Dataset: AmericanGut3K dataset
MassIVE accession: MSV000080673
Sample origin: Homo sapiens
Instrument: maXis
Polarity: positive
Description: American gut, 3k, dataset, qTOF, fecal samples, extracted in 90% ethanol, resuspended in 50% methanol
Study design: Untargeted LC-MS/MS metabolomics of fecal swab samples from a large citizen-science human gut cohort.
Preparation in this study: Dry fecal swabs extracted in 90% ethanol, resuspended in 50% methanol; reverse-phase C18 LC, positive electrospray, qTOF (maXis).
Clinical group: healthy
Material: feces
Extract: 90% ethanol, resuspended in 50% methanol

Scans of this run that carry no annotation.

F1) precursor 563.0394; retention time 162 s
293.0144 = 100
481.2560 = 13
294.0138 = 13
295.0108 = 10
271.0314 = 6
311.0234 = 6
156.0097 = 3
294.6815 = 3
326.9865 = 3
518.2983 = 2
111.0163 = 2
253.9916 = 2
92.0468 = 2
273.0302 = 2
363.0153 = 2

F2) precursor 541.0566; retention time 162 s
271.0314 = 100
156.0106 = 52
272.0356 = 11
273.0273 = 8
116.0276 = 5
157.0145 = 5
158.0046 = 3

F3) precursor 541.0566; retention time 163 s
271.0318 = 100
156.0107 = 40
272.0333 = 11
273.0277 = 8
157.0159 = 3
108.0433 = 2

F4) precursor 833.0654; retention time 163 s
293.0137 = 100
563.0374 = 18
294.0156 = 13
295.0114 = 8
564.0399 = 5
311.0287 = 3

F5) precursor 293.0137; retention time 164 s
293.0127 = 100
273.1551 = 11
218.9229 = 9
102.0954 = 8
197.0536 = 8
270.1273 = 8
205.0881 = 7
204.9446 = 7
239.0086 = 7
195.0426 = 6
87.0430 = 6
137.9679 = 6
177.9508 = 5
212.0163 = 5
291.1714 = 5
136.9846 = 4
203.0664 = 4
218.1447 = 4
253.9926 = 4

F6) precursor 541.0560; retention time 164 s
271.0317 = 100
156.0105 = 44
273.0307 = 11
272.0367 = 8
271.1134 = 5
157.0161 = 3
274.1214 = 2
422.1522 = 2
108.0399 = 2

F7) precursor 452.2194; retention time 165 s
452.2178 = 100
407.1871 = 9
363.1712 = 5
159.0423 = 3
290.1563 = 3
360.0821 = 3
190.2391 = 3
348.9472 = 3
438.1988 = 3
356.1000 = 3
293.0143 = 3
218.9917 = 3
343.1159 = 3
391.2472 = 3
419.7890 = 3
235.8249 = 3
374.8736 = 3

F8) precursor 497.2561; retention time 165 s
497.2567 = 100
453.2035 = 40
479.2475 = 25
233.0701 = 16
189.0438 = 11
480.2474 = 9
454.1956 = 8
251.0783 = 7
277.0852 = 6
321.1278 = 5
495.2445 = 5
207.0457 = 5
458.0524 = 5
303.0678 = 4
145.0189 = 4
329.0858 = 4
495.2243 = 4
362.1177 = 4
414.0418 = 4
464.4384 = 3
259.0868 = 3
326.9120 = 3

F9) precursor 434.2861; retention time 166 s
415.2532 = 100
133.0856 = 39
89.0593 = 34
432.2798 = 31
416.2571 = 22
177.1122 = 18
221.1379 = 6
417.2589 = 6
227.1037 = 4
371.2281 = 3
327.1994 = 3
265.1627 = 3
134.0898 = 3

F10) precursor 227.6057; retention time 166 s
205.0901 = 100
161.0660 = 57
207.0538 = 37
183.0796 = 32
139.0506 = 25
145.0187 = 24
189.0416 = 23
163.0277 = 15
152.0601 = 10
174.0734 = 10
160.0588 = 9
162.0660 = 9
148.0529 = 7
215.0623 = 6
207.0849 = 6
182.0764 = 6
186.9543 = 5
181.0365 = 5
129.0333 = 4
177.0427 = 4
225.0774 = 4
89.0604 = 4

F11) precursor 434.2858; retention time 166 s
415.2540 = 100
133.0856 = 42
89.0593 = 38
432.2803 = 31
416.2567 = 22
177.1119 = 21
221.1387 = 6
417.2602 = 6
371.2268 = 4
327.1994 = 4
265.1664 = 3
134.0880 = 3
178.1144 = 2
227.1058 = 2

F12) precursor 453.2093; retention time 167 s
451.2149 = 100
453.2118 = 26
393.2099 = 10

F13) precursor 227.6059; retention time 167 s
205.0906 = 100
183.0783 = 65
207.0539 = 38
163.0280 = 31
189.0422 = 22
161.0651 = 22
145.0141 = 15
139.0512 = 14
185.0757 = 11
194.9705 = 10
225.0667 = 8
174.0690 = 8
148.0595 = 6
89.0610 = 5
116.0729 = 5
117.9340 = 5
148.0038 = 5
181.9472 = 5
123.0231 = 5
187.0831 = 4
137.0064 = 4
77.0440 = 4

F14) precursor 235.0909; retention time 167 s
235.0927 = 100
161.0650 = 62
139.0511 = 36
174.0714 = 29
183.0799 = 29
138.0381 = 25
179.0044 = 22
146.0403 = 19
189.0407 = 19
213.0702 = 17
190.0594 = 16
137.0341 = 14
159.0503 = 13
193.9966 = 13
176.0546 = 12
205.0156 = 12
155.0449 = 12
206.0937 = 12
131.0705 = 11
204.0726 = 11
89.0448 = 11
210.9485 = 11

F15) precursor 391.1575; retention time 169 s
391.1597 = 100
319.1374 = 14
133.0826 = 3
355.9532 = 3
320.1502 = 3
201.1251 = 3
217.0941 = 2
315.0991 = 2
273.0301 = 2
231.0884 = 2
286.1850 = 2
308.9923 = 2
348.1784 = 2
331.8200 = 2
153.0938 = 2
185.0541 = 2
227.9325 = 2
287.1440 = 2
389.2548 = 1
345.1292 = 1
389.1608 = 1
305.1595 = 1

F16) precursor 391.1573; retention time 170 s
391.1587 = 100
319.1424 = 10
320.1370 = 4
363.1690 = 3
306.1771 = 2
255.0471 = 2
261.1356 = 2
83.0221 = 2
368.0663 = 2
287.0098 = 2
373.2345 = 2
350.1047 = 2
243.1191 = 2
292.0933 = 2
331.1451 = 2
152.0170 = 1
331.0794 = 1
349.0948 = 1
351.1243 = 1
137.0968 = 1
373.0981 = 1
389.2544 = 1

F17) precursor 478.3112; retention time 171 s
459.2808 = 100
133.0856 = 51
89.0592 = 50
476.3072 = 49
460.2834 = 27
177.1123 = 25
221.1387 = 9
461.2867 = 6
87.0442 = 4
415.2538 = 4
309.1906 = 4
265.1657 = 4
478.3099 = 3
90.0635 = 3
131.0708 = 3
134.0900 = 3

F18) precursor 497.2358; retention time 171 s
495.2426 = 100
497.2377 = 67
393.2090 = 3
451.2179 = 2

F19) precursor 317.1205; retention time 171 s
317.1216 = 100
141.0914 = 10
91.0522 = 6
235.0413 = 6
156.0138 = 5
271.1326 = 5
244.9138 = 4
300.2563 = 4

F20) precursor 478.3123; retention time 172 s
459.2797 = 100
476.3070 = 51
133.0855 = 48
89.0594 = 46
460.2838 = 26
177.1118 = 24
221.1383 = 9
461.2851 = 5
265.1647 = 5
134.0885 = 3
249.1175 = 3
415.2543 = 3
478.3137 = 2
309.1922 = 2
87.0438 = 2
371.2256 = 2

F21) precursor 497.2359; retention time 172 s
495.2405 = 100
497.2361 = 52

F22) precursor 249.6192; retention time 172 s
227.1045 = 100
161.0657 = 45
183.0772 = 40
207.0554 = 28
145.0157 = 28
189.0422 = 28
233.0688 = 27
163.0267 = 25
205.0903 = 22
196.0860 = 16
181.0383 = 11
218.0985 = 8
174.0736 = 8
206.0913 = 6
235.0767 = 6
187.0327 = 6
190.0489 = 6
231.0576 = 6
184.0789 = 5
99.0443 = 4
200.0037 = 4
221.9728 = 4

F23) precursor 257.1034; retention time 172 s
257.1017 = 100
147.0368 = 39
205.0135 = 30
89.0616 = 28
160.0458 = 26
138.0380 = 26
182.0586 = 20
235.1145 = 20
249.0394 = 18
226.0880 = 16
146.0351 = 13
161.0721 = 12
239.1448 = 12
251.0547 = 11
177.0566 = 11
233.0713 = 10
112.0174 = 10
152.0566 = 9
120.9687 = 9
145.0413 = 8
214.0105 = 8
168.0541 = 8

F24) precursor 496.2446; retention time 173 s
496.2437 = 100
437.2368 = 32
438.2409 = 4
261.1255 = 3

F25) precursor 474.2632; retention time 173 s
459.2799 = 100
133.0858 = 39
89.0593 = 37
177.1121 = 19
460.2828 = 13
221.1380 = 6
415.2540 = 4
103.0386 = 4
265.1658 = 4
87.0439 = 3
371.2278 = 2
134.0901 = 2
309.1912 = 2

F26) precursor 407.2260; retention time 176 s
407.2253 = 100
405.1765 = 17
308.1890 = 10
352.3583 = 10
87.0434 = 9
271.8397 = 9
355.0449 = 9
190.9473 = 8
239.0858 = 7
269.1415 = 7
336.9472 = 7
146.1090 = 7
231.0621 = 7
391.1679 = 7
395.1461 = 7
303.0479 = 6
343.1046 = 6
145.0053 = 6
255.0156 = 6
233.0642 = 6
347.1459 = 6
272.7197 = 5

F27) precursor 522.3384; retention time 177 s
503.3064 = 100
520.3326 = 96
133.0858 = 39
89.0593 = 33
504.3091 = 24
177.1119 = 21
221.1380 = 8
265.1654 = 5
505.3124 = 5
522.3369 = 5
459.2797 = 4
309.1900 = 3
87.0437 = 3
415.2532 = 2
134.0897 = 2
353.2165 = 2

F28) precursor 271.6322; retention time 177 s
249.1185 = 100
233.0701 = 64
189.0427 = 53
227.1039 = 51
161.0671 = 47
207.0560 = 43
251.0792 = 36
183.0770 = 32
145.0182 = 27
205.0912 = 24
196.0851 = 21
89.0593 = 20
163.0291 = 16
174.0750 = 16
259.0812 = 13
139.0512 = 11
152.0582 = 11
181.0401 = 10
148.0563 = 8
126.0416 = 7
205.0378 = 6
250.1243 = 6

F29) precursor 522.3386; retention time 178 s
503.3057 = 100
520.3325 = 86
89.0594 = 41
133.0858 = 41
504.3098 = 22
177.1124 = 22
522.3392 = 6
505.3121 = 6
221.1378 = 6
265.1653 = 5
134.0891 = 4
309.1914 = 3
87.0436 = 3
353.2159 = 3
459.2785 = 3
131.0696 = 2
178.1148 = 2
415.2519 = 2
90.0632 = 2

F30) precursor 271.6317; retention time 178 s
249.1185 = 100
233.0663 = 44
227.1016 = 38
251.0797 = 38
207.0534 = 21
161.0638 = 20
189.0444 = 20
205.0912 = 16
250.1227 = 15
196.0851 = 12
148.0552 = 9
259.0892 = 9
181.0377 = 8
133.0857 = 8
145.0171 = 8
183.0804 = 8
163.0297 = 7
174.0690 = 7
89.0555 = 7
218.1064 = 6
139.0535 = 6
223.9837 = 5

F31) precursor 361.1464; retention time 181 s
361.1455 = 100
327.6880 = 7
243.0768 = 5
203.0114 = 5
130.0401 = 5
226.0866 = 5
328.3535 = 5
325.0963 = 5
340.1557 = 4
289.0190 = 4
184.0781 = 3
197.0890 = 3
245.9532 = 3
280.9466 = 3
339.2164 = 3
175.1451 = 3
359.1327 = 3

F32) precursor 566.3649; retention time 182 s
564.3591 = 100
547.3325 = 67
133.0855 = 24
89.0592 = 24
548.3358 = 18
177.1122 = 14
566.3635 = 6
221.1383 = 5
549.3386 = 3
265.1645 = 3
309.1909 = 3
87.0435 = 2

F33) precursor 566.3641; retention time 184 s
564.3599 = 100
547.3315 = 71
89.0594 = 38
133.0858 = 37
548.3354 = 17
177.1124 = 14
566.3660 = 7
134.0897 = 4
549.3384 = 4
87.0440 = 4
221.1385 = 4
309.1909 = 3
175.0964 = 2
265.1651 = 2
178.1172 = 2
131.0707 = 2

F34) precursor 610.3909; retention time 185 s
608.3849 = 100
591.3592 = 46
133.0855 = 31
89.0592 = 30
592.3611 = 13
177.1121 = 10
610.3881 = 8
593.3669 = 4
221.1383 = 3
87.0441 = 3
134.0902 = 2

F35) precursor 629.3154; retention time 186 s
629.3138 = 100
627.3190 = 55
315.1587 = 2
245.0214 = 2
507.1971 = 2
627.2236 = 2
177.1152 = 1
447.8411 = 1
602.2064 = 1
582.1276 = 1
206.0008 = 1
251.0802 = 1
558.2413 = 1

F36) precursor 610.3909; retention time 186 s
608.3855 = 100
591.3593 = 48
133.0856 = 32
89.0593 = 29
592.3622 = 12
177.1128 = 12
610.3909 = 8
593.3668 = 4
221.1373 = 3
87.0433 = 2
134.0890 = 2
265.1646 = 2

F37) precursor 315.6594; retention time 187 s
315.6592 = 100
293.1461 = 34
277.0980 = 22
207.0524 = 17
251.0803 = 17
89.0580 = 17
189.0431 = 16
163.0293 = 14
233.0694 = 13
161.0628 = 10
166.0921 = 9
271.1312 = 9
240.1129 = 9
145.0168 = 8
234.0720 = 8
174.0719 = 7
218.0957 = 6
144.0765 = 6
196.0824 = 6
295.1118 = 5
188.1053 = 5
139.0517 = 5

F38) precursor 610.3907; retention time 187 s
608.3855 = 100
591.3592 = 47
133.0855 = 28
89.0593 = 26
592.3627 = 13
177.1124 = 12
610.3893 = 7
221.1374 = 4
87.0435 = 4
593.3661 = 4
265.1649 = 2
134.0886 = 2

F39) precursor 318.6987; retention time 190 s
89.0593 = 100
133.0855 = 94
177.1123 = 36
155.0997 = 30
80.0546 = 23
102.0671 = 22
124.0806 = 18
146.0941 = 11
221.1370 = 9
199.1257 = 7
87.0435 = 5
111.0717 = 4
90.0638 = 4
134.0867 = 3
265.1607 = 3
178.1177 = 3
142.0930 = 3
190.1214 = 2
164.1047 = 2
135.0922 = 2
168.1081 = 2

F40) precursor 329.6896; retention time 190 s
89.0598 = 100
144.0773 = 48
166.0898 = 47
133.0858 = 40
177.1118 = 17
188.1067 = 11
221.1390 = 10
210.1164 = 9
122.0647 = 7
134.0863 = 6
232.1283 = 5
265.1556 = 4
173.0796 = 4
175.0928 = 3
283.1735 = 3
303.1463 = 3
107.0675 = 3
95.9850 = 2
151.0950 = 2
199.0931 = 2
254.0122 = 2
233.1282 = 2

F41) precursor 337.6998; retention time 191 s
89.0591 = 100
188.1047 = 66
166.0898 = 60
133.0840 = 52
277.0960 = 47
210.1187 = 45
144.0780 = 44
233.0719 = 44
315.1556 = 44
329.1852 = 30
251.0797 = 29
218.0991 = 26
177.1132 = 25
189.0450 = 24
196.0856 = 24
221.1385 = 23
321.1199 = 22
207.0565 = 21
232.1338 = 20
318.7005 = 17
205.0895 = 12
293.1535 = 11

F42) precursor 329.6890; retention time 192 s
89.0589 = 100
166.0903 = 83
133.0850 = 68
144.0772 = 68
210.1140 = 32
221.1407 = 29
177.1118 = 26
232.1332 = 14
188.1022 = 11
307.1719 = 11
175.1039 = 10
131.0654 = 9
219.0909 = 9
179.1278 = 8
109.0995 = 8
205.1057 = 8
145.0101 = 7
275.0308 = 7
181.0469 = 7
177.0863 = 7
197.0181 = 7
225.0571 = 7

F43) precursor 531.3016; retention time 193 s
133.0857 = 100
89.0589 = 88
531.3049 = 58
177.1116 = 49
205.1077 = 34
503.2995 = 30
504.3080 = 14
147.0994 = 13
161.0826 = 12
178.1165 = 11
353.2149 = 11
221.1425 = 10
222.1434 = 8
249.1279 = 7
135.1023 = 7
517.3247 = 7
90.0621 = 7
265.1680 = 6
309.1408 = 6
337.1900 = 6
309.1844 = 6
521.1971 = 5

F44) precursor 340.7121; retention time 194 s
89.0592 = 100
133.0859 = 81
177.1124 = 34
124.0807 = 22
155.0993 = 22
102.0674 = 22
80.0549 = 15
221.1399 = 10
146.0929 = 9
199.1253 = 7
87.0432 = 5
111.0725 = 5
90.0636 = 3
168.1101 = 3
134.0906 = 3
131.0676 = 2
178.1151 = 2

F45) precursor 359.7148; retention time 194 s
89.0594 = 100
133.0847 = 58
188.1050 = 54
166.0907 = 46
351.2017 = 30
144.0776 = 29
210.1188 = 26
177.1104 = 16
337.1727 = 16
232.1316 = 15
221.1412 = 13
277.0951 = 12
233.0699 = 10
251.0804 = 9
351.6995 = 9
207.0558 = 9
145.0176 = 8
340.7138 = 8
254.1446 = 7
321.1202 = 6
337.6758 = 6
90.0620 = 6

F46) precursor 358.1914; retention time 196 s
210.1161 = 100
177.1122 = 86
89.0584 = 79
133.0854 = 68
221.1408 = 56
166.0941 = 50
103.0378 = 47
254.1406 = 45
340.2110 = 45
124.0805 = 41
153.0833 = 35
177.0843 = 31
217.0957 = 31
265.1699 = 31
351.6979 = 31
102.0669 = 28
233.0706 = 26
325.1922 = 26
173.0788 = 26
340.7057 = 24
235.1134 = 21
151.0646 = 21

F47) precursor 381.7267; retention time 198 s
89.0593 = 100
133.0856 = 65
166.0898 = 65
373.2141 = 55
177.1123 = 35
188.1033 = 35
144.0763 = 30
210.1161 = 23
373.7169 = 18
232.1293 = 17
254.1422 = 17
362.2261 = 15
221.1379 = 11
362.7284 = 11
374.2180 = 7
277.0948 = 6
155.1022 = 6
265.1635 = 5
359.1848 = 5
276.1553 = 5
87.0427 = 5
351.2021 = 5

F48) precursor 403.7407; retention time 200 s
89.0588 = 100
133.0854 = 93
395.2278 = 68
144.0770 = 57
166.0896 = 52
177.1126 = 50
188.1032 = 42
210.1161 = 37
232.1310 = 31
254.1441 = 25
395.7263 = 25
221.1376 = 22
384.2330 = 17
396.2321 = 14
199.1258 = 13
155.0968 = 9
276.1559 = 8
392.7521 = 8
178.1165 = 7
283.1744 = 7
298.1705 = 6
391.1935 = 5

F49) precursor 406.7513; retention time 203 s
89.0592 = 100
133.0853 = 87
177.1119 = 43
155.0990 = 33
102.0679 = 27
124.0803 = 20
221.1385 = 14
80.0560 = 13
243.1532 = 11
199.1296 = 11
168.1069 = 8
146.0942 = 8
134.0885 = 6
87.0417 = 6
175.0938 = 5
131.0698 = 5
178.1125 = 5
222.1468 = 4
179.1243 = 3
405.2117 = 3
309.1791 = 3
239.1451 = 3

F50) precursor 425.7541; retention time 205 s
89.0595 = 100
133.0850 = 72
144.0765 = 48
166.0896 = 34
177.1101 = 31
417.2435 = 26
210.1169 = 18
195.0898 = 17
151.0672 = 16
232.1307 = 15
103.0364 = 15
188.1048 = 15
221.1355 = 11
199.1198 = 10
217.1096 = 10
417.7505 = 10
254.1457 = 10
199.0907 = 10
298.1776 = 9
406.7516 = 9
232.1020 = 8
90.0618 = 8

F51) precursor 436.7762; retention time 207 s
89.0595 = 100
133.0855 = 96
177.1127 = 59
166.0908 = 31
221.1394 = 30
435.2226 = 25
144.0768 = 23
155.0995 = 21
188.1027 = 19
243.1535 = 16
199.1262 = 16
232.1305 = 11
102.0670 = 9
175.0965 = 9
428.2638 = 8
353.2177 = 8
428.7587 = 7
276.1538 = 7
90.0633 = 6
124.0836 = 6
146.0934 = 6
265.1637 = 6

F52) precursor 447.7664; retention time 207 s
89.0589 = 100
133.0856 = 97
188.1043 = 71
439.2526 = 64
232.1303 = 54
439.7552 = 37
210.1166 = 36
177.1120 = 36
166.0921 = 30
221.1368 = 25
428.2641 = 22
144.0764 = 21
265.1622 = 20
254.1412 = 19
276.1586 = 16
124.0794 = 16
155.1007 = 15
199.1234 = 12
440.2595 = 12
428.7591 = 10
189.1045 = 9
417.2519 = 9

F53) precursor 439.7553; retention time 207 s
89.0593 = 100
133.0857 = 69
166.0889 = 52
144.0764 = 39
210.1169 = 38
188.1039 = 38
177.1117 = 36
221.1411 = 16
232.1287 = 16
155.1005 = 14
90.0627 = 11
254.1391 = 8
87.0426 = 7
178.1164 = 7
199.1232 = 7
134.0874 = 6
175.0969 = 6
428.7663 = 6
298.1664 = 6
437.2299 = 6
189.1064 = 5
173.0790 = 5

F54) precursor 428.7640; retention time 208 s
133.0848 = 100
89.0595 = 65
177.1122 = 44
155.1006 = 29
102.0684 = 28
199.1235 = 24
221.1370 = 14
146.0933 = 14
124.0812 = 13
80.0552 = 12
134.0882 = 11
87.0423 = 7
90.0620 = 6
222.1403 = 6
190.1210 = 6
265.1691 = 6
177.0647 = 5
243.1475 = 5
131.0722 = 4
178.1156 = 4
156.1022 = 4
426.1632 = 4

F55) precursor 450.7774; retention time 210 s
89.0594 = 100
133.0858 = 88
177.1114 = 48
155.0977 = 39
124.0807 = 24
199.1254 = 23
87.0416 = 15
146.0929 = 13
221.1391 = 12
102.0672 = 11
449.2376 = 8
103.0406 = 7
168.1050 = 7
243.1549 = 7
156.0976 = 6
134.0933 = 6
219.1285 = 6
163.0954 = 5
131.0678 = 5
283.1470 = 5
80.0496 = 4
176.1154 = 4

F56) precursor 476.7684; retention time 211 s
89.0593 = 100
133.0854 = 96
177.1127 = 66
103.0376 = 41
261.1363 = 34
217.1062 = 25
173.0784 = 24
276.1608 = 23
131.0700 = 21
457.2622 = 21
155.1012 = 19
166.0900 = 19
144.0796 = 19
468.7613 = 19
199.1275 = 18
232.1361 = 17
469.2424 = 17
221.1416 = 17
239.1188 = 16
457.7753 = 16
134.0888 = 15
243.1523 = 14

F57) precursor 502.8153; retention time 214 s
133.0853 = 100
89.0591 = 99
177.1121 = 72
501.2614 = 52
221.1378 = 33
166.0896 = 23
199.1255 = 23
188.1027 = 20
155.0991 = 18
243.1488 = 15
210.1162 = 15
144.0776 = 15
232.1283 = 15
265.1668 = 13
502.8145 = 10
494.3040 = 9
87.0458 = 8
254.1447 = 8
80.0535 = 7
131.0691 = 7
178.1180 = 7
134.0881 = 7

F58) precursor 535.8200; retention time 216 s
89.0593 = 100
133.0858 = 69
527.3048 = 57
177.1109 = 54
535.8180 = 42
188.1044 = 33
527.8093 = 30
144.0777 = 22
210.1171 = 19
525.3295 = 18
276.1592 = 18
221.1388 = 16
254.1387 = 16
232.1278 = 15
524.8325 = 12
117.0906 = 9
298.1723 = 9
528.3090 = 9
533.3481 = 7
295.6938 = 7
166.0896 = 7
516.8145 = 7

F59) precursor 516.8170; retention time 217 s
133.0855 = 100
89.0593 = 83
177.1122 = 61
155.1003 = 35
199.1238 = 22
221.1390 = 22
80.0538 = 12
124.0799 = 12
87.0426 = 12
243.1485 = 10
102.0660 = 9
175.0946 = 8
146.0904 = 8
90.0626 = 6
265.1597 = 6
178.1168 = 5
103.0378 = 5
117.0921 = 5
134.0859 = 4
515.1182 = 4
283.1770 = 4
309.1849 = 3

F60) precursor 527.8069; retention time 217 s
133.0854 = 100
89.0587 = 84
177.1111 = 59
166.0892 = 33
188.1043 = 31
210.1153 = 25
144.0770 = 22
254.1422 = 20
221.1393 = 19
232.1273 = 16
124.0818 = 9
155.1002 = 9
131.0680 = 8
134.0895 = 7
516.8162 = 7
80.0539 = 7
87.0427 = 7
527.8068 = 6
265.1660 = 6
243.1575 = 6
327.2088 = 5
505.3005 = 5

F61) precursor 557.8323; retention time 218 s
557.8317 = 100
133.0847 = 98
89.0588 = 88
549.3193 = 73
549.8221 = 52
546.8424 = 45
177.1125 = 44
547.3441 = 35
232.1279 = 31
210.1177 = 27
188.1039 = 27
221.1382 = 27
144.0763 = 25
254.1426 = 23
550.3276 = 17
276.1533 = 16
555.3573 = 16
243.1531 = 14
555.8643 = 14
547.8430 = 13
309.1887 = 13
166.0876 = 13

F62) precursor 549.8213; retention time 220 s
133.0857 = 100
89.0597 = 99
177.1109 = 56
188.1025 = 30
144.0770 = 24
166.0907 = 23
221.1397 = 19
199.1237 = 18
210.1171 = 16
232.1304 = 14
309.1892 = 12
265.1726 = 11
87.0451 = 10
178.1167 = 9
175.0988 = 8
117.0893 = 7
124.0800 = 7
549.8227 = 7
538.8239 = 7
134.0890 = 7
283.1797 = 6
146.0901 = 6

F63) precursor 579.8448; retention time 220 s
579.8445 = 100
571.3354 = 66
133.0854 = 50
89.0586 = 50
177.1134 = 47
571.8313 = 42
568.8551 = 31
276.1553 = 24
210.1163 = 22
577.8664 = 21
569.3637 = 17
144.0752 = 17
569.8634 = 15
232.1280 = 15
188.1050 = 15
560.3524 = 14
577.3674 = 12
221.1370 = 10
578.2935 = 10
166.0932 = 9
237.0720 = 9
134.0874 = 9
